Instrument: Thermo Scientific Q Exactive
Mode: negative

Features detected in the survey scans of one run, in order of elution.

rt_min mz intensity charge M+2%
10.60 306.067 4.9e4 - -
10.60 670.063 2.8e4 - -
10.61 306.040 3.3e4 - -
10.61 764.050 3.1e4 - -
10.61 709.122 2.8e4 - -
10.62 156.999 8.7e4 - -
10.62 148.907 5.8e4 - -
10.62 620.020 2.8e4 - -
10.63 134.865 9.2e4 - -
10.63 136.863 4.4e4 - -
10.63 179.056 3.2e4 - -
10.64 317.161 2.8e4 - -
10.64 83.050 2.8e4 - -
10.65 179.038 1.9e5 - -
10.65 105.955 3.9e4 - -
10.65 165.041 3.6e4 - -
10.67 224.803 4.0e4 - -
10.69 156.999 7.8e4 - -
10.70 83.001 3.2e4 - -
10.70 78.937 3.1e4 - -
10.77 83.050 2.9e4 - -
10.78 105.955 3.9e4 - -
10.78 155.063 2.7e4 - -
10.79 481.977 3.8e4 - -
10.82 423.030 6.5e4 - -
10.84 156.999 7.7e4 - -
10.85 136.863 3.0e4 - -
10.86 141.070 1.9e5 - -
10.86 83.049 4.2e4 - -
10.89 104.021 5.4e4 - -
10.89 83.050 2.9e4 - -
10.90 140.963 1.9e5 - -
10.90 154.940 2.9e4 - -
10.93 140.963 1.5e5 - -
10.94 105.955 3.7e4 - -
10.95 156.999 9.3e4 - -
10.96 121.072 2.8e4 - -
10.98 96.939 8.7e4 - -
11.03 179.038 2.0e5 - -
11.05 141.071 1.8e5 - -
